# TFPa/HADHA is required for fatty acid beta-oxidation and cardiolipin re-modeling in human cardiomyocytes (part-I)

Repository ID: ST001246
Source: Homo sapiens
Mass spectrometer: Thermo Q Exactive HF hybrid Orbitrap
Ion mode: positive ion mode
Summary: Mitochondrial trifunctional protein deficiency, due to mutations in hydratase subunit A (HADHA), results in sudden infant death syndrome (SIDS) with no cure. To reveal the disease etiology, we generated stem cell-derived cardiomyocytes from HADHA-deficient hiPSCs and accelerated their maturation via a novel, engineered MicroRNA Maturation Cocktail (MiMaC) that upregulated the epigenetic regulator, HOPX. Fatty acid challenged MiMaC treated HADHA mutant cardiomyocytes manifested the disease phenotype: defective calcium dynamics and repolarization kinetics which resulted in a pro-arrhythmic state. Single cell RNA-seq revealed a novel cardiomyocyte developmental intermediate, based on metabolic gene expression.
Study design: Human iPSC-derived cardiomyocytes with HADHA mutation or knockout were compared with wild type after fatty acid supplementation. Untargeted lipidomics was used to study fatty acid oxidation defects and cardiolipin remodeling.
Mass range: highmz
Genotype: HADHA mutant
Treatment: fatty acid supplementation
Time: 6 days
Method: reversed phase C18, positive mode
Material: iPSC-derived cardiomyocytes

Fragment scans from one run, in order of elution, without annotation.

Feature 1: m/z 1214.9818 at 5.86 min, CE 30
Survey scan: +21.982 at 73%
mass/charge: 70.9768 208.1886 252.2692 264.2687 282.2807 304.2232 464.7560 516.5158 534.5256 649.2732 1129.0535
I(rel): 0.02 0.02 0.08 1.00 0.11 0.10 0.03 0.04 0.35 0.02 0.03

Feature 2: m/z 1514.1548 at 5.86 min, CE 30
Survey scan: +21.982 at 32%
mass/charge: 86.0965 124.9997 184.0735 304.2012 363.2542 441.1021 712.3655 812.6223
I(rel): 0.08 0.03 1.00 0.10 0.02 0.02 0.03 0.22

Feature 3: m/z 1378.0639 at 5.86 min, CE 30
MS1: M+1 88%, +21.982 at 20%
mass/charge: 214.9012 304.1918 313.2739 329.6611 339.2901 364.2619 451.3787 710.9826 876.2811 1012.7225 1270.2457
I(rel): 0.10 0.29 1.00 0.15 0.60 0.46 0.12 0.14 0.12 0.82 0.13

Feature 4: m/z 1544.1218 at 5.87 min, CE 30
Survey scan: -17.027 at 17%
mass/charge: 77.4140 79.9822 81.0697 82.3645 86.0965 95.0857 101.9959 120.9671 139.0868 164.0085 184.0563 184.0732 266.2865 280.1396 304.2104 313.2735 339.2888 364.2625 390.2768 559.8718 616.6290 651.5403 657.5790 663.4833 792.5421 971.3315 1195.2202
I(rel): 0.09 0.07 0.09 0.09 0.09 0.11 0.08 0.12 0.08 0.10 0.09 0.58 0.09 0.09 0.55 0.44 1.00 0.17 0.10 0.09 0.08 0.11 0.35 0.08 0.17 0.10 0.09

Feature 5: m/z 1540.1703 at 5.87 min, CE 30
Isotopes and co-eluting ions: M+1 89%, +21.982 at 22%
mass/charge: 86.0964 95.0861 184.0734 185.0762 304.2039 629.5487 630.5532 711.1179 838.6296 839.6288 916.0714
I(rel): 0.09 0.02 1.00 0.04 0.11 0.12 0.03 0.02 0.09 0.09 0.02

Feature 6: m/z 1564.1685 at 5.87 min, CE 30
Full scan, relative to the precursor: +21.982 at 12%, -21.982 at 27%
mass/charge: 86.0963 124.9999 184.0735 304.2116 812.6168
I(rel): 0.06 0.03 1.00 0.05 0.26

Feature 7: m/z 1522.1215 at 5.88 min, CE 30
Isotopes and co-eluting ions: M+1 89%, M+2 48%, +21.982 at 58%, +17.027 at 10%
mass/charge: 79.0545 81.0699 85.0642 85.1008 91.0540 93.0698 95.0856 107.0858 109.1011 119.0860 121.1009 173.9592 175.6390 183.3122 184.0731 294.3145 304.2056 361.2728 392.2932 488.2198 506.8044 611.5402 629.5508 712.5168 752.5586
I(rel): 0.04 0.05 0.03 0.02 0.04 0.05 0.08 0.03 0.05 0.03 0.02 0.02 0.02 0.02 0.16 0.03 0.11 0.31 0.16 0.02 0.03 0.05 1.00 0.03 0.08

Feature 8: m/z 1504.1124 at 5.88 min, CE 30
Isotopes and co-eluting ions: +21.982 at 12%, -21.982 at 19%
mass/charge: 79.0543 81.0700 91.0543 93.0701 95.0856 97.0649 105.0699 107.0851 109.1010 119.0856 121.1012 129.0542 131.0854 133.1009 135.1166 147.1163 184.0729 203.1796 294.3152 304.2275 307.2992 361.2738 362.2759 392.2924 393.2967 611.5358 612.5396 752.5479
I(rel): 0.15 0.15 0.20 0.19 0.18 0.08 0.11 0.09 0.04 0.16 0.13 0.09 0.05 0.11 0.04 0.08 0.12 0.11 0.17 0.06 0.09 1.00 0.34 0.56 0.21 0.12 0.09 0.08

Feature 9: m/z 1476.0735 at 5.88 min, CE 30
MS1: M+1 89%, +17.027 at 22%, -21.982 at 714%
mass/charge: 81.0697 95.0854 111.0932 120.9659 164.0081 184.0732 201.2362 304.2155 463.2213 633.5191 681.4814 710.9872 717.0427 724.5253 731.5000 746.5238 774.5409 1061.1122 1152.2257 1255.1508
I(rel): 0.06 0.05 0.04 0.32 0.31 0.09 0.04 0.19 0.05 0.06 0.14 0.04 0.04 0.40 0.31 0.04 1.00 0.04 0.04 0.04

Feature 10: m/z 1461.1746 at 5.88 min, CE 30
mass/charge: 86.0965 125.0001 184.0734 304.1968 759.6326
I(rel): 0.07 0.02 1.00 0.05 0.12

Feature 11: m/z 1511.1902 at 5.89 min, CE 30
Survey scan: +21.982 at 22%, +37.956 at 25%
mass/charge: 86.0964 125.0004 184.0734 304.1983 759.6348
I(rel): 0.09 0.03 1.00 0.04 0.09

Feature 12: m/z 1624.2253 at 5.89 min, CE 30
mass/charge: 86.0965 125.0000 184.0735 185.0772 304.2187 812.6137 813.6182
I(rel): 0.14 0.08 1.00 0.06 0.03 0.07 0.08

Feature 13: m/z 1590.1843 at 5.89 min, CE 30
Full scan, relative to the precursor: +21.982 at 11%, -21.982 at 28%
mass/charge: 86.0964 124.9998 184.0734 185.0767 304.1965 813.6191 838.6262 839.6375
I(rel): 0.10 0.04 1.00 0.04 0.06 0.02 0.11 0.10

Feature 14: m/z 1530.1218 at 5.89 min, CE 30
mass/charge: 79.0542 80.1115 81.0699 91.0541 93.0699 95.0856 105.0697 107.0852 109.1012 119.0855 121.1015 184.0733 227.1796 275.6805 294.3152 304.1917 307.2976 352.7999 361.2745 387.2890 389.3037 392.2929 418.3067 611.5352 637.5551 713.0974 778.5765 928.3122
I(rel): 0.21 0.06 0.22 0.11 0.20 0.18 0.09 0.08 0.06 0.11 0.09 1.00 0.05 0.06 0.12 0.22 0.11 0.06 0.72 0.71 0.06 0.67 0.06 0.06 0.10 0.08 0.08 0.06

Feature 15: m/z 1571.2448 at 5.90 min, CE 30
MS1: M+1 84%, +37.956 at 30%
mass/charge: 86.0964 124.9998 184.0734 304.1924 759.6335 812.6180
I(rel): 0.13 0.07 1.00 0.02 0.04 0.07

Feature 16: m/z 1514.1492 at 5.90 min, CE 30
mass/charge: 86.0965 124.9996 184.0734 304.2106 762.5988 812.6168
I(rel): 0.06 0.03 1.00 0.03 0.06 0.23

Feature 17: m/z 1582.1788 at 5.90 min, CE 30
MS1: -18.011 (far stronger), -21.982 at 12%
mass/charge: 76.6475 86.0966 98.9838 108.0754 157.1057 184.0735 185.0756 254.3180 304.2069 515.1586 544.8018 614.9687 712.0121 812.6074 813.6145 1174.7522 1177.2902
I(rel): 0.02 0.05 0.02 0.02 0.02 1.00 0.03 0.02 0.15 0.02 0.02 0.02 0.03 0.09 0.12 0.03 0.03

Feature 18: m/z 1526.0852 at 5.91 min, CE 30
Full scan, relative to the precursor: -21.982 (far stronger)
mass/charge: 70.6352 83.0903 120.9658 164.0080 167.2951 184.0737 280.7068 304.2017 307.2978 463.2261 633.5175 711.0574 731.5012 774.5406 885.0764
I(rel): 0.03 0.04 0.22 0.15 0.03 0.41 0.04 0.18 0.04 0.05 0.19 0.04 0.34 1.00 0.04

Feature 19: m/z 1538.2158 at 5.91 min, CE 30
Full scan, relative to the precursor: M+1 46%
mass/charge: 86.0964 125.0000 184.0734 185.0769 272.2367 304.1942 713.1317
I(rel): 0.08 0.02 1.00 0.08 0.02 0.07 0.04

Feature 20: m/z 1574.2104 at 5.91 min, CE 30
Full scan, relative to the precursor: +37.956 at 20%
mass/charge: 86.0963 125.0001 184.0734 185.0768 304.2206 762.5954 763.6117 812.6185 813.6185
I(rel): 0.09 0.05 1.00 0.07 0.02 0.05 0.05 0.04 0.06

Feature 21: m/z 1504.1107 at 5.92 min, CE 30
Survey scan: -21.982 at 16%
mass/charge: 79.0543 81.0699 83.0854 91.0543 93.0699 95.0856 97.0648 105.0699 107.0855 109.1011 117.0699 119.0856 121.1012 129.0546 131.0856 133.1012 135.1170 145.1010 171.1171 203.1794 269.2258 294.3153 307.2993 361.2736 392.2924 484.2802 611.5403 752.5605
I(rel): 0.11 0.13 0.04 0.12 0.13 0.13 0.06 0.08 0.07 0.06 0.05 0.12 0.08 0.07 0.06 0.08 0.04 0.04 0.04 0.09 0.06 0.15 0.08 1.00 0.55 0.04 0.16 0.10

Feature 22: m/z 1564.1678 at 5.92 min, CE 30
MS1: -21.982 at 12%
mass/charge: 86.0964 125.0000 184.0734 812.6165
I(rel): 0.08 0.04 1.00 0.22

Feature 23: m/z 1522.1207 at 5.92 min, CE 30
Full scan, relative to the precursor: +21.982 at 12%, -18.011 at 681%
mass/charge: 79.0541 81.0700 85.1013 86.0964 91.0542 93.0698 95.0855 105.0702 107.0854 109.1010 121.1010 124.9997 133.1013 135.1167 184.0734 185.0765 294.3157 304.2083 361.2734 392.2915 611.5366 629.5495 752.5554 760.6244 762.5955 763.5975
I(rel): 0.04 0.09 0.04 0.09 0.06 0.06 0.09 0.02 0.04 0.05 0.05 0.02 0.02 0.04 0.95 0.06 0.04 0.06 0.30 0.18 0.05 1.00 0.05 0.05 0.06 0.06

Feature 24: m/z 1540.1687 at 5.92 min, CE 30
mass/charge: 86.0965 124.9999 184.0734 185.0764 304.2097 762.6005 763.6040 812.6118 813.6232
I(rel): 0.08 0.03 1.00 0.07 0.03 0.07 0.06 0.07 0.07

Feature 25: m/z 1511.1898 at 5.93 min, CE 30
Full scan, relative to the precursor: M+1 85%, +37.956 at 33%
mass/charge: 86.0965 124.9996 184.0734 304.2276 759.6362
I(rel): 0.08 0.04 1.00 0.03 0.11

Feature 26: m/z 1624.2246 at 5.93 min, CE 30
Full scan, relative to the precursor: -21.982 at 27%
mass/charge: 86.0964 124.9997 184.0733 304.2076 812.6151 1624.2186
I(rel): 0.10 0.05 1.00 0.05 0.26 0.07

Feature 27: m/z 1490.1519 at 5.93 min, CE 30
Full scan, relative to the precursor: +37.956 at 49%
mass/charge: 86.0964 125.0000 184.0734 304.2029 762.6019
I(rel): 0.07 0.04 1.00 0.04 0.22

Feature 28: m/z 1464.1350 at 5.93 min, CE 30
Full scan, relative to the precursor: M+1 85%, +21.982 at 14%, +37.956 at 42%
mass/charge: 86.0964 124.9997 184.0734 304.2086 762.6028
I(rel): 0.07 0.03 1.00 0.07 0.23

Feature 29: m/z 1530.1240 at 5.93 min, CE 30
mass/charge: 79.0543 81.0699 91.0540 93.0699 95.0855 97.0649 105.0698 107.0853 109.1012 117.0699 119.0858 121.1010 131.0856 133.1011 135.1171 145.1013 184.0733 203.1797 294.3153 304.2193 307.2984 361.2734 387.2891 392.2921 611.5376 637.5573 752.5529 778.5721
I(rel): 0.20 0.23 0.24 0.23 0.25 0.08 0.16 0.16 0.09 0.07 0.17 0.14 0.11 0.11 0.09 0.07 0.26 0.07 0.24 0.09 0.11 0.80 1.00 0.73 0.09 0.12 0.07 0.08

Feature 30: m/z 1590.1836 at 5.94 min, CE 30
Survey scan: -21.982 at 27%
mass/charge: 86.0965 124.9999 184.0734 185.0766 304.1859 304.2264 812.6137 813.6141 838.6240 839.6307
I(rel): 0.07 0.04 1.00 0.06 0.02 0.03 0.07 0.06 0.06 0.06

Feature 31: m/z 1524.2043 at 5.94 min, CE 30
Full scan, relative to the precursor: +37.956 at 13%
mass/charge: 86.0965 124.9999 184.0733 629.5542 762.6005 1524.1942
I(rel): 0.10 0.06 1.00 0.02 0.19 0.07

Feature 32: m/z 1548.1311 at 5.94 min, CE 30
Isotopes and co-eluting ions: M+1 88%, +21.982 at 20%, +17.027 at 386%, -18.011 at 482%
mass/charge: 79.0538 81.0698 83.0854 86.0964 93.0700 95.0858 109.1014 121.1009 124.9996 135.1171 184.0732 185.0772 304.2109 361.2731 387.2886 392.2911 629.5512 655.5634 796.5192
I(rel): 0.02 0.06 0.03 0.09 0.03 0.05 0.02 0.02 0.03 0.02 1.00 0.02 0.07 0.09 0.06 0.06 0.15 0.41 0.12

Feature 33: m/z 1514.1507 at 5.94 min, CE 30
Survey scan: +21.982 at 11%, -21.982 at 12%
mass/charge: 86.0965 124.9998 184.0734 762.6005
I(rel): 0.09 0.04 1.00 0.21

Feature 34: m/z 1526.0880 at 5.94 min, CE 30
mass/charge: 86.0965 120.9662 125.0001 164.0084 184.0733 185.0772 186.0789 304.2072 731.4984 732.5034 762.5936 763.6024 764.6078 765.6048 774.5414 775.5372
I(rel): 0.10 0.08 0.05 0.07 1.00 0.17 0.05 0.06 0.05 0.03 0.04 0.11 0.11 0.04 0.15 0.14

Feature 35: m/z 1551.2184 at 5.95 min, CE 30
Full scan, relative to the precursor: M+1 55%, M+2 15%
mass/charge: 86.0965 124.9998 184.0734 185.0771 762.6003 763.6029 788.6165 789.6193 1551.2162
I(rel): 0.11 0.06 1.00 0.06 0.05 0.05 0.05 0.05 0.09

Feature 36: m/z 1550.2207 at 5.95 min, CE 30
mass/charge: 86.0964 124.9999 184.0733 762.6003 788.6166 1550.2072
I(rel): 0.11 0.05 1.00 0.09 0.09 0.08

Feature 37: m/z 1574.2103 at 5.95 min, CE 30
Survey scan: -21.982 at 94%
mass/charge: 86.0965 124.9999 184.0733 655.5638 762.5996 812.6141 1574.2163
I(rel): 0.11 0.06 1.00 0.03 0.08 0.08 0.06

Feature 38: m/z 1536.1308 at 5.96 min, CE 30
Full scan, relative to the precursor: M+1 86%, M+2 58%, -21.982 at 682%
mass/charge: 86.0964 95.0854 95.4619 104.0155 116.9650 118.5023 138.6881 146.9817 175.3251 184.0737 267.2703 304.2209 348.5128 407.3961 579.5353 601.5189 626.0053 662.4175 711.0939 725.5091 784.5815 1536.1512
I(rel): 0.28 0.10 0.02 0.02 0.02 0.03 0.03 0.67 0.03 0.43 0.03 0.12 0.02 0.03 0.17 0.25 0.02 0.03 0.04 0.29 1.00 0.03

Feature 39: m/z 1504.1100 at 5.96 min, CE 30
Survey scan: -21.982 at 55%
mass/charge: 79.0542 81.0700 83.0857 91.0544 93.0701 95.0856 97.0648 105.0700 107.0857 117.0701 119.0856 121.1012 129.0547 131.0856 133.1010 157.1006 184.0732 203.1792 269.2282 294.3154 304.1921 307.2997 361.2736 392.2920 484.2858 611.5444 712.7947 752.5499
I(rel): 0.03 0.14 0.04 0.10 0.10 0.14 0.04 0.04 0.04 0.03 0.13 0.05 0.03 0.03 0.04 0.03 0.11 0.05 0.04 0.12 0.05 0.09 1.00 0.55 0.04 0.17 0.03 0.13

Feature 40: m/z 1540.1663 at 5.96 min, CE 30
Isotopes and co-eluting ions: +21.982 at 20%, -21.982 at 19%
mass/charge: 86.0964 125.0000 184.0734 185.0772 762.6042 763.6049 788.6187 789.6169
I(rel): 0.08 0.04 1.00 0.07 0.05 0.05 0.06 0.08

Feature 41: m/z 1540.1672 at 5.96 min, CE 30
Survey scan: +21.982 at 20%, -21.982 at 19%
mass/charge: 86.0965 124.9999 146.9818 184.0734 304.1998 762.6006 788.6160
I(rel): 0.08 0.04 0.02 1.00 0.02 0.12 0.21

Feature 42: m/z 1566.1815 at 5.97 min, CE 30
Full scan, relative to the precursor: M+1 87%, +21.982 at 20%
mass/charge: 86.0965 124.9997 184.0735 304.1967 788.6182
I(rel): 0.08 0.04 1.00 0.04 0.20

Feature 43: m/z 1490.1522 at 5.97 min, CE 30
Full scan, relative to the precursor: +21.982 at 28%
mass/charge: 86.0964 124.9998 184.0734 762.6011
I(rel): 0.07 0.03 1.00 0.24

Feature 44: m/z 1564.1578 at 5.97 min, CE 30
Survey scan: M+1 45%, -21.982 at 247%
mass/charge: 86.0963 89.4932 101.2391 113.5035 119.9073 146.9821 184.0733 212.1974 304.1899 304.2293 510.8537 628.5375 713.0281 785.5957 810.5863 811.5991 812.6066
I(rel): 0.31 0.06 0.05 0.06 0.06 0.51 1.00 0.06 0.12 0.14 0.06 0.06 0.11 0.19 0.09 0.22 0.24

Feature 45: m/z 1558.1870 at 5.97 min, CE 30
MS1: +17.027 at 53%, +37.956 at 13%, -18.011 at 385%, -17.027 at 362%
mass/charge: 86.0963 124.9999 146.9816 184.0734 185.0776 304.1985 762.6014 763.6023
I(rel): 0.09 0.05 0.04 1.00 0.06 0.03 0.07 0.06

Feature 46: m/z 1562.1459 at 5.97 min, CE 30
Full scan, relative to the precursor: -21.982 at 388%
mass/charge: 86.0964 97.7871 116.6983 146.9817 157.9341 184.0734 185.0775 214.6344 304.1914 304.2327 332.1501 344.5238 400.3071 579.5269 605.5444 627.5314 665.9624 725.5063 751.5213 784.5814 810.5965 834.6462 882.1516 1313.3973 1562.1637
I(rel): 0.49 0.05 0.04 1.00 0.04 0.85 0.09 0.04 0.16 0.08 0.04 0.05 0.05 0.06 0.16 0.27 0.05 0.07 0.16 0.39 0.83 0.05 0.04 0.05 0.05

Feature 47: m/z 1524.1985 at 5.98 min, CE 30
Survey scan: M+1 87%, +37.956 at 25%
mass/charge: 86.0964 124.9999 184.0733 655.5666 762.6006 1524.1954
I(rel): 0.10 0.05 1.00 0.03 0.21 0.08

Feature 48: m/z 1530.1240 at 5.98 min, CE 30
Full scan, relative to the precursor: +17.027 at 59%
mass/charge: 72.0695 78.3100 104.9925 125.0006 184.0730 200.1633 262.6672 279.6390 304.1937 348.1453 361.2742 387.2888 392.2885 713.2987 945.9323 955.0342
I(rel): 0.09 0.10 0.09 0.09 1.00 0.11 0.11 0.10 0.34 0.13 0.22 0.22 0.19 0.14 0.10 0.11

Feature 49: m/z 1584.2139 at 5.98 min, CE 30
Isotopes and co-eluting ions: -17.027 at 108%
mass/charge: 86.0964 104.1075 125.0001 146.9820 184.0734 185.0774 304.2253 788.6149 789.6245 796.6208 797.6208 810.6030
I(rel): 0.11 0.02 0.05 0.04 1.00 0.06 0.03 0.10 0.09 0.04 0.03 0.02

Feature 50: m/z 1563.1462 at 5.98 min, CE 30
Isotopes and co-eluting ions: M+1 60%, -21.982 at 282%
mass/charge: 74.0891 86.0965 135.4182 145.5333 146.9820 155.5861 180.9371 184.0733 184.8438 253.6342 304.2209 585.5447 605.5535 627.5322 628.5364 751.5283 752.5278 784.5720 785.5815 810.5974 811.6027
I(rel): 0.06 0.43 0.08 0.07 1.00 0.06 0.06 0.76 0.06 0.07 0.26 0.08 0.09 0.16 0.11 0.09 0.16 0.14 0.08 0.54 0.53

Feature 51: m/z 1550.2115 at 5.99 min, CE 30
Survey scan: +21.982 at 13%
mass/charge: 86.0964 124.9998 184.0733 762.5999 788.6159 1550.2073
I(rel): 0.10 0.05 1.00 0.11 0.11 0.09
